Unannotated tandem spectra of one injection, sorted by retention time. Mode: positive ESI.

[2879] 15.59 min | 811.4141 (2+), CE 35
[666.170, 120]
[679.966, 232]
[680.621, 361]
[722.741, 133]
[736.684, 1000]
[737.456, 272]
[788.137, 187]
[788.882, 79]
[1164.486, 131]
[1165.569, 177]

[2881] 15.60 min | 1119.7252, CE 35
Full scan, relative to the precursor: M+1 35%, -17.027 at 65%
[638.403, 672]
[643.082, 760]
[985.274, 369]
[1057.038, 481]
[1086.710, 1000]
[1104.577, 675]

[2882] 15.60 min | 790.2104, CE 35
[303.210, 534]
[354.047, 438]
[370.362, 432]
[465.097, 1000]
[521.090, 955]
[610.421, 421]
[659.554, 446]
[690.024, 955]
[716.303, 295]
[773.197, 589]

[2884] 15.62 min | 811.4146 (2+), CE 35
[666.370, 91]
[680.224, 483]
[681.002, 131]
[722.786, 120]
[736.323, 190]
[736.984, 1000]
[788.304, 159]
[793.595, 113]
[1164.527, 100]
[1165.555, 172]

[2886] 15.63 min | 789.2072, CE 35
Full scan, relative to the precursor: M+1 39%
[303.361, 190]
[465.007, 732]
[573.224, 142]
[577.417, 249]
[626.870, 1000]
[680.697, 254]
[684.836, 140]
[748.681, 194]
[756.014, 483]
[777.522, 241]

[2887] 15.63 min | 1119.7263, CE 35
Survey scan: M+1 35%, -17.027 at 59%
[338.957, 359]
[445.062, 248]
[821.637, 556]
[1015.492, 1000]
[1061.268, 422]
[1068.918, 880]

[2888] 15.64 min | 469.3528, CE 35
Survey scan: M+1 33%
[188.866, 252]
[340.266, 1000]
[367.380, 399]
[375.845, 241]
[388.421, 225]
[413.125, 286]
[423.093, 319]
[433.462, 347]
[450.896, 477]
[451.929, 640]

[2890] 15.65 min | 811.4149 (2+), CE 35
[666.153, 86]
[680.295, 595]
[722.875, 161]
[736.685, 1000]
[737.488, 320]
[788.308, 176]
[788.977, 97]
[793.583, 98]
[1164.511, 106]
[1165.543, 156]

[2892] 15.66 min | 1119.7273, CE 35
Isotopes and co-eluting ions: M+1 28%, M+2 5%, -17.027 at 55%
[627.120, 333]
[782.664, 262]
[795.353, 549]
[827.959, 1000]
[855.363, 501]
[962.403, 585]
[987.195, 717]
[1012.938, 502]

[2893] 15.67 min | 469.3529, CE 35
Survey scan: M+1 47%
[179.170, 252]
[257.956, 234]
[306.971, 161]
[340.041, 1000]
[422.787, 171]
[425.115, 852]
[451.086, 182]
[452.015, 177]
[458.190, 436]
[459.177, 436]

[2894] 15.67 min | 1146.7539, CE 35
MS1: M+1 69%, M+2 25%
[917.023, 844]
[978.039, 808]
[1088.136, 1000]
[1088.884, 911]
[1110.057, 129]

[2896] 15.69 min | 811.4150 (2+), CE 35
[666.122, 137]
[680.187, 594]
[681.088, 167]
[722.718, 123]
[736.487, 553]
[737.098, 1000]
[788.570, 201]
[793.926, 104]
[1164.501, 169]
[1165.521, 213]

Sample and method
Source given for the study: Brassica oleracea var. capitata
Acquired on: LTQ-FT (Thermo Fisher Scientific)
Sample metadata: cultivar: K7-705; tissue: leaf; organism: Brassica oleracea var. capitata
Study: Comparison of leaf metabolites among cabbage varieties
